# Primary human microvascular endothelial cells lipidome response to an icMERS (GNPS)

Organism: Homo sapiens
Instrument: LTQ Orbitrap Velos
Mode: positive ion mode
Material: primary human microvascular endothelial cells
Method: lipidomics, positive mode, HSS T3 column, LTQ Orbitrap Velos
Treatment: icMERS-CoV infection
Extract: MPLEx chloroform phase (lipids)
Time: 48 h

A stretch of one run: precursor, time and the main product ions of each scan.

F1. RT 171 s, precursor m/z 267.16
[165.1997   6, 179.1171   7, 183.1662   8, 193.2300   4, 197.1284   6, 203.1597   7, 205.1840   9, 207.1383   18, 211.0717   9, 221.1850   43, 225.2603   6, 231.1526   15, 239.1132   5, 249.1291   100]

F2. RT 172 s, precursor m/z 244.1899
[140.1069   6, 146.0808   56, 163.1469   10, 180.1745   19, 181.1581   7, 198.1839   10, 208.1689   39, 226.1797   100]

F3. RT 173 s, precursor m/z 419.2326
[251.0461   36, 307.1086   100, 363.1710   88, 419.2324   5]

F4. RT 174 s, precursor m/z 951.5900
[251.0462   8, 252.0496   4, 307.1088   32, 308.1121   24, 309.1143   6, 363.1714   99, 364.1745   100, 365.1770   34, 419.2338   19, 420.2370   26, 421.2401   12]

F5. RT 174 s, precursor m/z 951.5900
[251.0663   11, 252.0680   5, 307.1253   14, 308.1243   11, 363.2284   50, 364.1926   52, 365.1661   18, 419.2568   40, 420.2595   53, 421.2335   22, 475.3445   62, 476.3122   100, 477.2696   56]

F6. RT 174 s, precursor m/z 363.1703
[251.0462   100, 252.0496   67, 307.1087   47, 308.1120   55, 363.1707   9]

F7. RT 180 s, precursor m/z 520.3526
[419.2402   15, 475.2464   100, 503.2787   23]

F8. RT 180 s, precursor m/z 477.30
[95.0849   4, 99.0437   4, 133.0861   14, 134.0897   5, 252.0513   6, 307.1067   14, 308.1118   36, 309.1143   33, 363.1685   14, 364.1742   61, 365.1772   100, 402.2097   4, 420.2295   4, 421.2433   19]

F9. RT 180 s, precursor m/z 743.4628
[98.0176   4, 124.0096   4, 131.0704   5, 139.9649   5, 271.3214   6, 272.0382   4, 300.0261   4, 304.1572   5, 307.1082   17, 361.1555   14, 363.1708   100, 417.2181   32, 419.2339   31, 446.8228   4, 502.7377   4, 575.2349   13, 621.6381   4, 655.7636   4, 656.7826   6]

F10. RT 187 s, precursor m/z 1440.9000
[336.1390   21, 352.0749   10, 391.2033   10, 395.2677   17, 499.2311   19, 565.5508   9, 722.5327   6, 784.1385   32, 882.7130   20, 966.5227   52, 980.8477   12, 1010.6890   4, 1049.8008   7, 1052.9067   17, 1060.3041   12, 1120.0244   6, 1152.8870   33, 1179.8457   18, 1229.7308   29, 1238.1460   30, 1239.9257   19, 1242.7275   12, 1273.6404   10, 1317.7268   10, 1378.8956   6, 1383.5575   7, 1390.6534   8, 1394.3878   18, 1405.4302   100, 1408.7991   22, 1415.5557   20, 1422.8708   51, 1423.7170   8]

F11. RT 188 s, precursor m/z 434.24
[97.0382   11, 99.0509   13, 101.0640   4, 109.0472   7, 111.0816   7, 113.0640   12, 115.0617   8, 123.0617   9, 125.0772   4, 137.0804   5, 139.1018   5, 141.0212   6, 153.1403   5, 155.1093   4, 157.0944   10, 169.1466   5, 229.1108   4, 304.1351   10, 346.4300   4, 378.2730   4, 383.1877   10, 399.2113   25, 412.8185   8, 416.1193   36, 417.2164   100, 425.3455   22, 426.2536   14]

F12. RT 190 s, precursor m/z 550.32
[123.0342   21, 137.0646   6, 139.0658   10, 141.1010   6, 155.0069   6, 157.0517   18, 169.0697   10, 171.1531   8, 181.1420   6, 186.9825   5, 215.0299   11, 232.1329   4, 269.1487   5, 306.1890   5, 343.1235   8, 377.2475   9, 420.2058   32, 475.1649   12, 476.4442   5, 483.2232   16, 487.4042   7, 490.3722   7, 494.2956   7, 497.2126   8, 499.2676   15, 505.0881   18, 506.4673   5, 514.3007   7, 515.2401   42, 518.3256   8, 520.1187   10, 531.6877   20, 532.5989   97, 533.3251   100, 541.7153   38, 542.4455   6]

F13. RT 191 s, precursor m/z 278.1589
[115.1377   30, 125.1030   13, 137.0325   6, 165.2104   8, 169.1430   7, 173.1757   6, 181.0800   4, 182.0083   4, 183.2025   12, 187.2156   7, 201.2475   8, 204.0453   37, 215.2242   33, 218.0393   5, 242.9543   67, 250.2959   7, 260.1107   100, 261.1893   45]

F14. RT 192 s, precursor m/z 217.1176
[83.0944   39, 95.0819   8, 97.0818   5, 98.0761   100, 111.1489   9, 112.1067   4, 113.0868   45, 123.1137   6, 125.1088   5, 138.0755   55, 153.1693   9, 154.0902   5, 155.1052   33, 156.1111   56, 170.2175   5, 172.1294   31, 175.1982   4, 183.1793   6, 187.0958   57, 199.1064   14, 200.1137   12]

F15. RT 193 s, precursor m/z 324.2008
[99.1118   6, 109.1363   4, 123.0947   4, 124.8788   6, 139.0877   6, 149.0681   5, 180.1910   6, 239.2292   8, 240.2774   9, 264.2314   8, 265.0682   8, 266.2062   9, 271.2741   4, 278.1906   13, 279.1963   18, 282.3095   7, 289.1308   22, 296.1846   7, 306.1305   100, 307.2000   46, 316.2327   31]

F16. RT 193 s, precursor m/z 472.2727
[403.1477   10, 437.3309   7, 454.2441   12, 455.2904   100, 463.6585   7]

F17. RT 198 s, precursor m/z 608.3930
[551.3591   5, 552.3481   13, 591.3382   100]

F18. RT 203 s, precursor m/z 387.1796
[97.0545   4, 105.0670   100, 119.0504   7, 127.0201   15, 145.0602   4, 233.0905   5, 263.0592   13, 265.1292   9, 281.1188   41, 369.1668   5]

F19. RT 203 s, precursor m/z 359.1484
[91.0692   24, 97.0333   11, 105.0514   6, 127.0159   29, 145.0120   18, 201.0311   4, 219.0755   8, 231.0926   8, 249.0914   33, 251.0839   100, 267.0504   45, 341.1427   39]

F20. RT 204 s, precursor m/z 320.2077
[97.1222   11, 99.0842   8, 113.0292   20, 123.1370   10, 125.1604   5, 126.9995   13, 139.1591   10, 157.1522   4, 185.1171   19, 195.0961   6, 227.0795   12, 235.0468   8, 245.1003   15, 267.1445   8, 285.1405   45, 302.2655   26, 303.1844   100]

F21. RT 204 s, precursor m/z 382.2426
[99.0907   7, 115.1390   5, 123.1598   9, 125.1662   6, 141.1357   8, 229.1926   4, 241.2421   4, 285.3117   5, 289.2083   4, 322.3923   5, 324.0311   6, 326.1970   5, 327.1259   6, 331.2797   6, 337.2724   10, 346.3307   12, 347.2034   14, 350.3084   15, 364.2740   100, 365.2685   36]

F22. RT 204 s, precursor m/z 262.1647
[99.1299   4, 127.1294   7, 217.0790   100, 227.1625   27, 244.1757   14, 245.0782   27]

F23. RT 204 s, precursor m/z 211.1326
[147.1411   38, 151.1087   11, 153.0890   5, 165.1231   7, 169.1145   9, 175.1970   14, 193.1266   100]

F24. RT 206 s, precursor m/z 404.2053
[360.2112   11, 387.4236   38, 388.2217   100]

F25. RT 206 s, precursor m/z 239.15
[111.0437   5, 113.0592   4, 121.1007   10, 123.0800   11, 133.0856   100, 139.1111   4, 140.1068   5, 151.0722   9, 151.0962   9, 169.0834   5, 177.1117   14, 179.1061   5, 179.1425   6, 181.0857   9, 193.1216   9, 195.1223   9, 203.1423   5, 221.1166   11, 221.1525   11]

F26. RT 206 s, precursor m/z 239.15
[89.1146   27, 123.0799   6, 133.0834   100, 151.0921   12, 169.1687   4, 177.1131   33, 179.1853   8, 181.1339   12, 193.1024   8, 195.1382   9, 203.1538   9, 221.1471   61, 222.1787   5]

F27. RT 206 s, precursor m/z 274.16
[101.0594   10, 109.0643   8, 111.0436   12, 111.0800   27, 113.0593   42, 147.1168   4, 151.1112   5, 159.0800   7, 165.1263   4, 169.1218   16, 175.1112   7, 183.1375   10, 193.1218   64, 203.1063   9, 211.1324   52, 218.1284   33, 221.1167   58, 239.1273   100, 257.1381   25]

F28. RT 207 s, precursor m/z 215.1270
[95.1207   11, 97.0710   100, 99.0921   6, 109.1299   5, 121.1243   15, 123.0673   46, 127.0823   5, 137.1692   8, 155.1198   12, 156.1552   6, 157.1424   10, 159.1910   8, 169.1960   8, 173.1061   5, 181.2113   14, 183.1684   6, 187.1785   21, 197.1294   67, 198.1273   15]

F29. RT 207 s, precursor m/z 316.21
[102.0947   43, 123.1510   12, 176.1481   12, 184.2228   10, 216.1124   100, 239.1773   5, 253.2154   8, 255.2514   4, 260.1817   8, 281.1913   11, 298.2883   14, 299.1605   47]

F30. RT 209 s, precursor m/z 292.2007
[101.1333   4, 115.1549   7, 127.1590   6, 131.0244   44, 145.0993   7, 169.0643   22, 209.1074   72, 210.1984   20, 217.9568   9, 219.1570   5, 229.2138   5, 234.2471   4, 256.8412   26, 260.1377   5, 273.3009   7, 274.2298   70, 275.1146   100]

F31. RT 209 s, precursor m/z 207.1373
[95.0486   2, 105.0694   1, 107.0487   3, 119.0853   1, 121.0644   4, 123.0438   3, 123.0801   5, 133.0645   2, 133.1008   2, 135.0802   8, 137.0595   1, 137.0959   1, 147.0802   2, 147.1167   1, 149.0958   18, 151.0750   15, 151.1111   2, 161.0958   10, 161.1321   2, 163.1115   6, 165.0907   8, 165.1271   2, 178.0984   1, 179.1063   4, 189.0906   4, 189.1271   5, 207.1374   100]

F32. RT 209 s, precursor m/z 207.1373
[57.0287   9, 113.1413   11, 121.0672   8, 131.0724   5, 133.1566   14, 135.1396   4, 137.1093   8, 147.1200   13, 149.1202   37, 151.1035   24, 161.1717   27, 163.1132   14, 165.1415   29, 179.1003   19, 189.1353   100]

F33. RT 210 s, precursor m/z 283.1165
[97.0032   5, 182.1699   5, 185.1982   10, 213.0746   6, 237.1094   10, 241.2737   6, 251.2082   5, 265.2635   100, 266.0538   4, 267.0822   5]

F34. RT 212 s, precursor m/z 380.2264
[97.0611   8, 123.1349   12, 125.1475   4, 268.3153   9, 278.1553   6, 296.1340   31, 296.8967   6, 305.2669   6, 320.2761   5, 334.1806   9, 335.3238   7, 344.2532   6, 345.2315   5, 348.2413   10, 361.4145   7, 362.2375   100, 363.2174   27]

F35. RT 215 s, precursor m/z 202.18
[102.1189   100, 140.1459   6, 142.1616   5, 156.1647   5, 157.1628   6, 167.0802   9, 170.2073   20, 172.2068   19, 184.1615   45, 185.0988   77]

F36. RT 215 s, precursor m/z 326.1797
[133.0814   20, 177.1427   5, 221.0925   31, 308.2732   11, 309.1623   100]

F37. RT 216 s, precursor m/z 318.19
[97.0966   5, 101.1038   5, 111.1477   5, 113.0399   14, 115.0666   5, 123.1399   7, 127.1499   9, 137.1203   4, 157.1369   10, 169.0549   10, 171.1141   7, 183.1538   4, 211.1663   4, 217.1097   4, 226.9844   9, 255.2737   5, 265.2469   5, 283.0293   25, 286.2564   5, 290.2608   7, 300.2797   26, 301.1516   100]

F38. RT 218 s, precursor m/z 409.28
[123.0829   4, 174.1158   4, 292.2467   6, 293.2249   23, 309.3086   11, 333.3842   7, 361.2236   4, 363.2943   4, 373.3287   4, 391.2785   53, 392.2663   100]

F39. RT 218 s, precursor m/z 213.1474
[138.1528   33, 139.0269   7, 153.1698   18, 155.1721   5, 167.1421   24, 177.1606   13, 181.1566   5, 185.1033   22, 195.1198   100]

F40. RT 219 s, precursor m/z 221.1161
[99.0437   12, 107.0491   1, 111.0436   1, 119.0852   1, 121.0644   1, 121.1010   1, 123.0800   1, 125.0594   2, 133.1011   1, 135.0804   2, 137.0596   6, 137.0955   1, 139.0724   1, 147.0801   1, 147.1166   1, 149.0595   8, 149.0959   1, 151.0743   2, 151.1115   2, 161.0962   1, 161.1322   1, 163.0751   1, 163.1115   2, 165.0544   13, 165.0909   1, 175.0749   1, 175.1115   4, 177.0903   1, 179.1065   3, 179.1425   1, 193.0858   4, 193.1220   13, 203.1064   6, 203.1429   2, 203.1793   1, 221.1170   100]
